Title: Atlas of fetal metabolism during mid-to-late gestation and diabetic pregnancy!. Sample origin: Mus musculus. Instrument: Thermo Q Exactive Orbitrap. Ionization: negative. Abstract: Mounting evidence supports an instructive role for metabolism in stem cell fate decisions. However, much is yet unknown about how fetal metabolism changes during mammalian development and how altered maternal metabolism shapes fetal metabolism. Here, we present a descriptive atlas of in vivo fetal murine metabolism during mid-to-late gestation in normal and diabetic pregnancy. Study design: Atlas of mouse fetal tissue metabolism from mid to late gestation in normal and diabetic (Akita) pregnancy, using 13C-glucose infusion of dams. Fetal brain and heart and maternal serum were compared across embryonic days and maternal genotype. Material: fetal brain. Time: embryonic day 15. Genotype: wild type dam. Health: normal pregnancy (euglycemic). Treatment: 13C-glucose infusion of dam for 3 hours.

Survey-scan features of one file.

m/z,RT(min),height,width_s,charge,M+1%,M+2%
465.9794,10.30,1.7e4,20,-,-,-
247.0558,10.36,2.1e5,20,1,11,-
246.0605,10.36,1.5e5,16,-,-,-
365.0342,10.36,7.3e4,16,-,-,-
244.9511,10.36,6.8e4,16,-,-,-
300.0380,10.36,6.6e4,16,-,-,-
390.9794,10.36,3.0e4,23,-,-,-
228.0497,10.36,2.6e4,13,-,-,-
287.9518,10.36,2.2e4,13,-,-,-
812.2120,10.36,2.1e4,16,-,-,-
228.9197,10.36,1.9e4,13,-,-,-
99.0069,10.36,1.6e4,54,-,-,-
274.0556,10.36,1.5e4,23,-,-,-
189.0390,10.36,1.5e4,13,-,-,-
166.9734,10.41,2.3e5,20,1,16,-
138.9689,10.41,2.0e5,20,-,-,-
401.0481,10.41,1.3e5,17,-,-,-
313.0025,10.41,7.4e4,40,-,-,-
404.0414,10.41,7.4e4,17,-,-,-
169.9835,10.41,6.7e4,17,-,-,-
359.0383,10.41,4.9e4,13,-,-,-
395.0857,10.41,4.7e4,27,-,-,-
229.0451,10.41,4.0e4,20,-,-,-
96.9615,10.41,3.1e4,20,-,-,-
253.9130,10.41,2.9e4,13,-,-,-
254.9107,10.41,2.6e4,23,-,-,-
829.0706,10.41,1.7e4,26,-,-,-
252.9134,10.47,2.3e5,17,-,-,-
344.0274,10.47,1.7e5,13,-,-,-
348.9008,10.47,1.1e5,17,-,-,-
308.0464,10.47,9.8e4,20,-,-,-
216.9169,10.47,8.9e4,20,-,-,-
96.9476,10.47,8.7e4,10,-,-,-
267.9512,10.47,8.4e4,13,-,-,-
298.0248,10.47,7.4e4,17,-,-,-
196.9302,10.47,6.8e4,13,-,-,-
282.9517,10.47,6.7e4,17,-,-,-
272.9205,10.47,5.3e4,13,-,-,-
271.9235,10.47,5.2e4,13,-,-,-
96.9547,10.47,5.1e4,13,-,-,-
272.9130,10.47,4.9e4,17,-,-,-
306.9962,10.47,4.8e4,13,-,-,-
254.9026,10.47,4.3e4,17,-,-,-
97.9578,10.47,4.3e4,13,-,-,-
232.8819,10.47,4.3e4,13,-,-,-
238.8903,10.47,4.1e4,13,-,-,-
96.9832,10.47,3.9e4,20,-,-,-
136.9382,10.47,3.7e4,20,-,-,-
176.9313,10.47,3.6e4,13,-,-,-
218.9035,10.47,3.6e4,13,-,-,-
152.9158,10.47,3.5e4,20,-,-,-
175.9355,10.47,3.4e4,13,-,-,-
238.8993,10.47,3.3e4,17,-,-,-
330.8904,10.47,3.3e4,13,-,-,-
96.9623,10.47,3.2e4,13,-,-,-
96.9328,10.47,3.1e4,13,-,-,-
180.9411,10.47,2.6e4,13,-,-,-
339.0248,10.47,2.5e4,20,-,-,-
136.9509,10.47,2.5e4,13,-,-,-
134.9142,10.47,2.3e4,13,-,-,-
218.9427,10.47,2.2e4,13,-,-,-
192.9084,10.47,2.1e4,17,-,-,-
298.0351,10.47,2.1e4,13,-,-,-
336.8666,10.47,1.8e4,13,-,-,-
296.9201,10.47,1.7e4,13,-,-,-
374.8972,10.47,1.6e4,13,-,-,-
288.9857,10.52,1.6e5,24,1,27,29
158.9327,10.52,7.9e4,23,-,-,-
254.9897,10.52,4.4e4,20,-,-,-
336.0144,10.52,2.8e4,21,-,-,-
224.9047,10.52,2.4e4,20,-,-,-
273.0003,10.52,1.9e4,14,-,-,-
174.9068,10.52,1.7e4,13,-,-,-
330.0284,10.52,1.5e4,13,-,-,-
275.0161,10.58,4.4e4,24,-,-,-
276.0195,10.58,1.7e4,24,-,-,-
252.9582,10.64,6.0e4,24,-,-,-
493.9430,10.64,5.8e4,14,-,-,-
111.0183,10.64,4.0e4,37,-,-,-
624.8862,10.64,3.0e4,21,-,-,-
486.9717,10.64,2.8e4,17,-,-,-
586.0577,10.64,2.7e4,17,-,-,-
602.9133,10.64,2.6e4,27,-,-,-
273.4633,10.64,2.2e4,24,-,-,-
494.4446,10.64,1.6e4,14,-,-,-
130.0209,10.69,2.4e5,17,-,-,-
176.0177,10.69,1.9e5,17,-,-,-
402.9927,10.69,1.7e5,20,1,12,-
372.9685,10.69,1.5e5,21,1,41,-
191.0878,10.69,1.2e5,14,-,-,-
131.0243,10.69,1.1e5,17,-,-,-
85.0278,10.69,9.9e4,31,-,-,-
182.9374,10.69,8.6e4,27,-,-,-
293.9958,10.69,7.3e4,27,1,27,24
526.9072,10.69,7.0e4,27,1,30,-
177.0212,10.69,7.0e4,17,-,-,-
374.9753,10.69,6.2e4,21,1,37,-
520.9039,10.69,5.4e4,24,-,-,-
193.0965,10.69,5.0e4,30,-,-,-
192.0915,10.69,4.6e4,10,-,-,-
190.9813,10.69,4.0e4,14,-,-,-
290.9661,10.69,3.8e4,20,-,-,-
86.0311,10.69,3.7e4,21,-,-,-
602.9007,10.69,3.3e4,20,-,-,-
323.0268,10.69,3.1e4,20,-,-,-
265.4660,10.69,3.1e4,20,-,-,-
522.9382,10.69,2.8e4,24,-,-,-
310.9662,10.69,2.6e4,24,-,-,-
240.9755,10.69,2.5e4,27,-,-,-
542.9263,10.69,2.4e4,20,-,-,-
487.9755,10.69,2.3e4,20,-,-,-
191.0406,10.69,2.1e4,23,-,-,-
299.0047,10.69,1.9e4,20,-,-,-
450.9458,10.69,1.8e4,13,-,-,-
158.9231,10.69,1.6e4,24,-,-,-
542.8864,10.69,1.6e4,27,-,-,-
192.9882,10.69,1.6e4,27,-,-,-
261.1483,10.69,1.5e4,133,-,-,-
191.9855,10.69,1.3e4,27,-,-,-
392.9014,10.69,1.2e4,31,-,-,-
113.0137,10.75,1.7e5,27,-,-,-
296.9985,10.75,1.2e5,24,-,-,-
212.9877,10.75,1.1e5,27,-,-,-
87.0069,10.75,1.1e5,34,-,-,-
230.9982,10.75,1.1e5,27,-,-,-
213.0001,10.75,1.1e5,27,-,-,-
295.9954,10.75,1.0e5,27,-,-,-
182.9542,10.75,8.4e4,182,-,-,-
604.0666,10.75,7.3e4,17,1,56,41
114.0170,10.75,5.0e4,27,-,-,-
298.0020,10.75,4.8e4,24,-,-,-
215.0072,10.75,4.6e4,20,-,-,-
213.9914,10.75,4.6e4,21,-,-,-
214.9943,10.75,4.4e4,24,-,-,-
214.0034,10.75,4.0e4,23,-,-,-
232.0015,10.75,3.7e4,27,-,-,-
371.9726,10.75,3.2e4,21,-,-,-
217.0141,10.75,2.9e4,17,-,-,-
607.0763,10.75,2.8e4,17,-,-,-
246.9757,10.75,2.3e4,23,-,-,-
234.0082,10.75,2.3e4,14,-,-,-
463.9971,10.75,2.2e4,24,-,-,-
178.0244,10.75,2.1e4,13,-,-,-
610.0867,10.75,1.8e4,17,-,-,-
247.0082,10.75,1.7e4,20,-,-,-
216.0102,10.75,1.6e4,30,-,-,-
214.9849,10.75,1.4e4,14,-,-,-
115.0205,10.75,1.3e4,20,-,-,-
191.0489,10.81,1.6e5,17,-,-,-
366.0245,10.81,1.6e5,20,-,-,-
191.0272,10.81,1.2e5,30,1,18,28
262.0555,10.81,1.1e5,23,1,10,-
190.9470,10.81,6.9e4,20,-,-,-
192.9973,10.81,6.5e4,24,-,-,-
367.0280,10.81,6.5e4,20,-,-,-
191.9943,10.81,5.8e4,24,-,-,-
192.0305,10.81,5.5e4,30,-,-,-
193.0339,10.81,5.4e4,30,-,-,-
368.0312,10.81,5.3e4,17,-,-,-
191.0297,10.81,4.8e4,30,-,-,-
369.0346,10.81,4.4e4,20,-,-,-
233.0051,10.81,4.2e4,27,-,-,-
88.0102,10.81,3.9e4,30,-,-,-
372.0446,10.81,3.6e4,20,-,-,-
182.5080,10.81,3.5e4,20,-,-,-
252.9804,10.81,3.4e4,23,-,-,-
234.9823,10.81,3.4e4,27,-,-,-
191.0323,10.81,3.4e4,27,-,-,-
191.0003,10.81,3.0e4,17,-,-,-
192.9524,10.81,2.7e4,24,-,-,-
190.9835,10.81,2.7e4,27,-,-,-
191.9497,10.81,2.7e4,20,-,-,-
184.9344,10.81,2.7e4,34,-,-,-
193.9987,10.81,2.5e4,20,-,-,-
310.9769,10.81,2.4e4,27,-,-,-
388.0062,10.81,2.1e4,17,-,-,-
370.0375,10.81,1.9e4,17,-,-,-
332.9587,10.81,1.5e4,17,-,-,-
215.9978,10.81,1.5e4,17,-,-,-
94.9695,10.81,1.5e4,34,-,-,-
89.0136,10.81,1.4e4,17,-,-,-
190.9904,10.86,1.5e5,24,-,-,-
191.0252,10.86,7.2e4,24,-,-,-
192.9944,10.86,6.9e4,27,-,-,-
191.9914,10.86,6.4e4,27,-,-,-
192.0287,10.86,3.7e4,27,-,-,-
191.0547,10.86,3.0e4,37,-,-,-
176.9343,10.86,1.9e4,97,-,-,-
341.9969,10.92,1.9e5,27,1,32,24
175.0231,10.92,8.3e4,51,-,-,-
205.0335,10.92,6.3e4,20,-,-,-
168.9893,10.92,6.2e4,27,-,-,-
191.0899,10.92,4.0e4,28,-,-,-
404.1290,10.92,2.9e4,17,-,-,-
363.9790,10.92,2.7e4,34,-,-,-
171.9990,10.92,2.0e4,41,-,-,-
169.9924,10.92,1.8e4,27,-,-,-
398.9534,10.92,1.4e4,24,-,-,-
251.4684,10.97,1.9e5,27,2,19,-
345.0070,10.97,1.7e5,27,-,-,-
503.9421,10.97,9.4e4,27,-,-,-
360.9690,10.97,6.9e4,51,1,35,22
249.1436,10.97,5.1e4,20,-,-,-
260.4737,10.97,3.4e4,31,-,-,-
264.9740,10.97,3.3e4,27,-,-,-
128.0699,10.97,2.9e4,27,-,-,-
525.0164,10.97,2.7e4,17,-,-,-
244.0449,10.97,2.6e4,23,-,-,-
169.4909,10.97,2.4e4,30,-,-,-
521.9544,10.97,1.7e4,17,-,-,-
187.1435,10.97,1.6e4,20,-,-,-
505.9442,10.97,1.5e4,17,-,-,-
183.0017,10.97,1.3e4,27,-,-,-
182.9905,11.03,9.6e4,44,-,-,-
402.0088,11.03,3.5e4,24,-,-,-
184.9868,11.03,3.2e4,247,-,-,-
402.0538,11.03,2.8e4,14,-,-,-
503.9579,11.03,2.4e4,24,-,-,-
180.9506,11.03,2.2e4,149,-,-,-
170.4940,11.03,2.1e4,30,-,-,-
366.9890,11.03,1.8e4,34,-,-,-
525.9229,11.03,1.6e4,31,-,-,-
458.9456,11.03,1.2e4,45,-,-,-
304.0595,11.08,1.4e5,17,-,-,-
370.0185,11.08,5.5e4,24,-,-,-
183.0299,11.08,4.7e4,28,-,-,-
286.0666,11.08,4.3e4,17,-,-,-
326.0588,11.08,4.2e4,17,-,-,-
189.1231,11.08,4.2e4,24,-,-,-
238.9091,11.08,1.7e4,76,-,-,-
94.9913,11.14,7.2e4,106,-,-,-
248.0220,11.14,6.1e4,27,1,27,24
204.0317,11.14,2.1e4,27,-,-,-
252.9230,11.14,2.0e4,76,-,-,-
462.0646,11.14,1.9e4,14,-,-,-
368.9975,11.14,1.5e4,28,-,-,-
364.9826,11.14,1.4e4,52,-,-,-
338.0469,11.14,1.3e4,31,-,-,-
211.1050,11.14,1.3e4,14,-,-,-
422.0854,11.20,1.3e5,21,1,22,-
131.0809,11.20,1.2e5,28,-,-,-
182.9870,11.20,8.0e4,25,-,-,-
161.0073,11.20,3.0e4,17,-,-,-
116.9812,11.20,2.5e4,24,-,-,-
94.9685,11.20,2.1e4,83,-,-,-
444.0674,11.20,1.8e4,14,-,-,-
251.0398,11.20,1.6e4,25,-,-,-
182.9557,11.26,8.7e4,69,-,-,-
247.9621,11.26,3.3e4,17,-,-,-
191.0489,11.26,3.3e4,14,-,-,-
386.0316,11.26,2.5e4,17,-,-,-
328.0567,11.26,2.0e4,113,-,-,-
305.0463,11.26,1.9e4,25,-,-,-
182.9263,11.26,1.8e4,28,-,-,-
260.8910,11.26,1.4e4,76,-,-,-
149.9849,11.26,1.4e4,14,-,-,-
174.9162,11.26,1.4e4,86,-,-,-
118.9498,11.32,6.3e4,130,-,-,-
136.9604,11.32,3.7e4,123,-,-,-
156.8932,11.32,2.5e4,35,-,-,-
192.9179,11.32,2.5e4,97,-,-,-
286.0117,11.32,2.3e4,93,-,-,-
161.8923,11.32,1.9e4,31,-,-,-
158.8913,11.32,1.6e4,31,-,-,-
432.1235,11.32,1.5e4,14,-,-,-
313.0026,11.32,1.3e4,76,-,-,-
193.0552,11.32,1.3e4,18,-,-,-
240.8694,11.37,2.3e5,31,-,-,-
238.8687,11.37,1.7e5,31,-,-,-
237.8698,11.37,1.6e5,31,-,-,-
170.9952,11.37,1.5e5,89,-,-,-
234.8707,11.37,1.4e5,31,-,-,-
242.8714,11.37,9.3e4,31,-,-,-
236.8690,11.37,9.1e4,31,-,-,-
239.8700,11.37,8.8e4,31,-,-,-
162.8917,11.37,5.0e4,31,-,-,-
318.8465,11.37,4.2e4,28,-,-,-
160.8908,11.37,3.6e4,31,-,-,-
315.8468,11.37,3.2e4,28,-,-,-
159.8922,11.37,3.2e4,28,-,-,-
316.8457,11.37,2.9e4,28,-,-,-
152.9253,11.37,2.3e4,181,-,-,-
312.8477,11.37,2.2e4,24,-,-,-
164.8937,11.37,2.1e4,28,-,-,-
317.8467,11.37,1.9e4,24,-,-,-
314.8460,11.37,1.9e4,24,-,-,-
208.9333,11.37,1.6e4,73,-,-,-
241.8688,11.37,1.3e4,17,-,-,-
302.0503,11.43,4.4e4,17,-,-,-
320.8490,11.43,1.5e4,24,-,-,-
235.9521,11.49,6.8e4,73,-,-,-
404.1291,11.49,1.7e4,14,-,-,-
382.9508,11.49,1.4e4,48,-,-,-
579.0239,11.55,2.1e5,21,1,26,15
601.0071,11.55,3.3e4,17,-,-,-
218.0292,11.55,3.2e4,14,-,-,-
411.0876,11.55,2.6e4,56,-,-,-
582.0338,11.55,2.1e4,17,-,-,-
585.0440,11.55,1.7e4,14,-,-,-
622.9882,11.55,1.5e4,17,-,-,-
173.0075,11.61,1.8e5,17,-,-,-
497.0627,11.61,4.7e4,21,-,-,-
183.0307,11.61,3.1e4,10,-,-,-
187.1187,11.61,2.1e4,24,-,-,-
139.0053,11.61,2.0e4,83,-,-,-
543.9482,11.66,1.3e5,31,1,28,17
182.8961,11.66,5.7e4,31,-,-,-
301.0533,11.66,1.4e4,14,-,-,-
521.9805,11.72,2.3e5,31,1,14,5
159.1122,11.72,1.1e5,24,-,-,-
271.4715,11.72,6.4e4,31,2,22,-
199.1045,11.72,2.6e4,24,-,-,-
279.0713,11.72,2.6e4,21,-,-,-
565.9292,11.72,2.5e4,35,-,-,-
243.0948,11.72,1.7e4,21,-,-,-
196.8935,11.78,1.8e4,42,-,-,-
116.9112,11.78,1.6e4,38,-,-,-
350.8587,11.84,4.6e4,45,1,24,-
116.9405,11.84,3.6e4,42,-,-,-
194.9334,11.84,2.3e4,35,-,-,-
116.9218,11.84,1.9e4,31,-,-,-
194.9135,11.84,1.7e4,38,-,-,-
368.8692,11.84,1.7e4,38,-,-,-
270.8871,11.84,1.6e4,42,-,-,-
216.8523,11.84,1.6e4,38,-,-,-
273.8897,11.84,1.5e4,42,-,-,-
312.9006,11.84,1.3e4,59,-,-,-
240.8884,11.84,1.3e4,79,-,-,-
118.9252,11.90,7.4e4,42,-,-,-
273.8819,11.90,7.1e4,48,-,-,-
250.0353,11.90,6.0e4,96,-,-,-
290.8925,11.90,5.6e4,42,-,-,-
136.9479,11.90,2.5e4,100,-,-,-
116.9312,11.90,1.9e4,38,-,-,-
194.8948,11.90,1.8e4,35,-,-,-
156.9194,11.90,1.8e4,35,-,-,-
176.8938,11.90,1.7e4,45,-,-,-
162.9589,11.90,1.7e4,55,-,-,-
184.9365,11.90,1.4e4,58,-,-,-
116.8929,11.90,1.4e4,42,-,-,-
215.0458,11.90,1.4e4,83,-,-,-
485.1960,11.90,1.2e4,21,-,-,-
114.9324,11.95,1.2e5,45,-,-,-
192.9098,11.95,1.2e5,48,-,-,-
143.9139,11.95,7.8e4,62,-,-,-
222.9136,11.95,5.5e4,76,-,-,-
224.9142,11.95,4.8e4,83,-,-,-
116.9225,11.95,2.0e4,38,-,-,-
316.8884,11.95,2.0e4,48,-,-,-
294.9024,11.95,1.9e4,63,-,-,-
264.9070,11.95,1.8e4,73,-,-,-
158.9743,11.95,1.6e4,66,-,-,-
236.9200,11.95,1.4e4,76,-,-,-
134.8929,11.95,1.3e4,44,-,-,-
148.9602,11.95,1.3e4,70,-,-,-
310.8763,11.95,1.2e4,49,-,-,-
323.1443,12.01,1.2e5,24,1,11,-
196.9018,12.01,1.0e5,48,-,-,-
183.0278,12.01,5.6e4,17,-,-,-
166.9557,12.01,5.3e4,93,-,-,-
250.9464,12.01,5.0e4,83,-,-,-
254.9178,12.01,3.0e4,76,-,-,-
274.8793,12.01,2.9e4,45,-,-,-
138.9087,12.01,2.2e4,42,-,-,-
345.1260,12.01,2.1e4,24,-,-,-
291.8922,12.01,1.4e4,35,-,-,-
354.8768,12.01,1.3e4,55,-,-,-
307.9937,12.01,1.3e4,73,-,-,-
165.9417,12.01,1.2e4,63,-,-,-
122.9658,12.07,1.7e5,86,-,-,-
188.9377,12.07,1.2e5,80,-,-,-
156.9414,12.07,1.0e5,90,-,-,-
94.9913,12.07,9.8e4,56,-,-,-
182.9557,12.07,8.2e4,67,-,-,-
228.9304,12.07,6.6e4,73,-,-,-
158.9423,12.07,6.5e4,93,-,-,-
328.9234,12.07,4.8e4,69,1,19,-
204.9116,12.07,4.8e4,80,-,-,-
206.9483,12.07,4.4e4,80,-,-,-
246.9285,12.07,3.4e4,59,-,-,-
298.9120,12.07,3.4e4,76,-,-,-
134.9713,12.07,3.0e4,83,-,-,-
290.0278,12.07,2.6e4,80,-,-,-
182.9787,12.07,2.6e4,83,-,-,-
99.9240,12.07,2.6e4,48,-,-,-
244.9045,12.07,2.1e4,66,-,-,-
272.0175,12.07,2.0e4,86,-,-,-
268.0699,12.07,1.9e4,73,-,-,-
320.8940,12.07,1.6e4,73,-,-,-
258.8904,12.07,1.6e4,83,-,-,-
262.9063,12.07,1.3e4,59,-,-,-
140.9638,12.13,7.5e4,83,1,13,-
206.0452,12.13,7.2e4,93,-,-,-
140.9764,12.13,6.9e4,83,-,-,-
180.9565,12.13,5.2e4,69,-,-,-
198.9526,12.13,4.9e4,106,-,-,-
138.9398,12.13,3.5e4,93,-,-,-
176.9405,12.13,3.2e4,86,-,-,-
220.9348,12.13,2.8e4,89,-,-,-
314.8846,12.13,2.7e4,63,-,-,-
